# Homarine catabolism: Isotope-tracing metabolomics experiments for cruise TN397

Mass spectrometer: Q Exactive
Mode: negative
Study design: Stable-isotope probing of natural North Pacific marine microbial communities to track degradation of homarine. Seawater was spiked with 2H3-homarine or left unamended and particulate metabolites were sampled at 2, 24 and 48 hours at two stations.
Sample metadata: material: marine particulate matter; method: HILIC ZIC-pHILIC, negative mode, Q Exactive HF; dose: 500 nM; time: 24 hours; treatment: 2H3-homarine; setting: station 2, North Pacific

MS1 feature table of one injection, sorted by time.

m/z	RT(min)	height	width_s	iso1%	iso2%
343.228	1.25	1.1e5	8	-	-
154.061	1.25	6.0e4	30	-	-
429.073	1.25	4.7e4	9	-	-
275.202	1.27	1.9e5	11	25	-
337.015	1.27	8.2e4	5	-	-
61.043	1.27	6.3e4	6	-	-
176.094	1.27	4.6e4	7	-	-
251.202	1.28	2.4e5	9	-	-
315.064	1.28	2.0e5	7	-	-
223.170	1.28	1.3e5	8	-	-
287.032	1.28	1.3e5	5	-	-
249.186	1.28	1.2e5	7	-	-
248.080	1.28	1.2e5	15	-	-
213.186	1.28	1.1e5	11	-	-
274.190	1.28	8.7e4	12	-	-
168.989	1.28	8.5e4	4	-	-
289.181	1.30	5.4e5	8	24	-
293.176	1.30	5.3e5	8	22	-
225.186	1.30	3.3e5	9	16	-
317.212	1.30	2.4e5	9	-	-
115.075	1.30	2.2e5	15	-	-
309.171	1.30	1.7e5	10	-	-
221.154	1.30	1.5e5	8	-	-
267.197	1.30	1.1e5	9	-	-
251.051	1.30	9.0e4	5	-	-
241.145	1.30	8.9e4	6	-	-
293.212	1.30	8.3e4	7	-	-
313.181	1.30	8.0e4	13	-	-
271.228	1.30	6.8e4	7	-	-
205.123	1.30	5.4e4	5	-	-
315.161	1.30	5.4e4	5	-	-
110.071	1.30	4.6e4	21	-	-
291.197	1.31	4.0e5	9	20	-
359.223	1.31	2.6e5	9	24	-
237.035	1.31	2.0e5	5	-	-
323.223	1.31	2.0e5	14	-	-
273.003	1.31	1.4e5	5	-	-
269.212	1.31	1.3e5	11	-	-
239.129	1.31	1.1e5	7	-	-
335.223	1.31	9.1e4	12	-	-
197.154	1.31	8.8e4	7	-	-
241.072	1.31	7.2e4	10	-	-
353.010	1.31	7.2e4	5	-	-
185.154	1.33	2.7e5	7	-	-
215.165	1.33	1.5e5	8	-	-
353.234	1.33	1.2e5	13	-	-
194.043	1.33	8.9e4	6	-	-
195.138	1.33	8.8e4	8	-	-
61.037	1.33	8.4e4	17	-	-
241.181	1.33	7.4e4	8	-	-
277.144	1.33	5.8e4	15	-	-
267.116	1.33	5.0e4	5	-	-
97.003	1.33	4.8e4	11	-	-
333.207	1.34	2.9e5	12	24	-
377.233	1.34	2.5e5	11	29	-
337.239	1.34	1.7e5	13	-	-
263.165	1.34	1.5e5	8	-	-
309.207	1.34	1.4e5	11	-	-
307.192	1.34	1.2e5	13	-	-
375.218	1.34	8.2e4	12	-	-
336.328	1.34	8.2e4	41	-	-
200.057	1.34	7.3e4	10	-	-
237.089	1.34	7.1e4	17	-	-
318.216	1.34	6.8e4	10	-	-
159.030	1.34	6.0e4	13	-	-
249.150	1.34	6.0e4	5	-	-
355.249	1.34	5.9e4	10	-	-
297.171	1.34	5.8e4	7	-	-
201.149	1.34	4.4e4	5	-	-
179.071	1.36	1.4e5	5	-	-
305.176	1.36	1.2e5	12	-	-
347.187	1.36	6.4e4	13	-	-
193.123	1.36	6.2e4	4	-	-
265.181	1.36	5.7e4	7	-	-
162.982	1.38	4.7e5	5	-	-
118.992	1.38	1.7e5	5	-	-
213.149	1.38	1.0e5	6	-	-
285.207	1.38	6.8e4	6	-	-
473.282	1.38	5.4e4	20	-	-
324.226	1.38	4.6e4	12	-	-
187.133	1.39	1.6e5	7	-	-
349.202	1.39	1.3e5	15	-	-
169.123	1.39	1.2e5	5	-	-
243.197	1.39	1.0e5	8	-	-
211.134	1.39	6.9e4	11	-	-
283.192	1.39	5.9e4	7	-	-
129.055	1.39	5.5e4	23	-	-
311.169	1.39	5.3e4	37	-	-
137.071	1.39	4.7e4	26	-	-
229.180	1.39	4.6e4	6	-	-
173.118	1.41	2.1e5	7	-	-
167.107	1.41	1.6e5	7	-	-
165.091	1.41	1.1e5	6	-	-
221.082	1.41	1.0e5	6	-	-
148.952	1.41	9.2e4	4	-	-
239.140	1.41	8.9e4	20	-	-
253.145	1.41	7.6e4	7	-	-
345.171	1.41	7.1e4	11	-	-
66.017	1.41	5.4e4	12	-	-
173.005	1.42	6.1e4	5	-	-
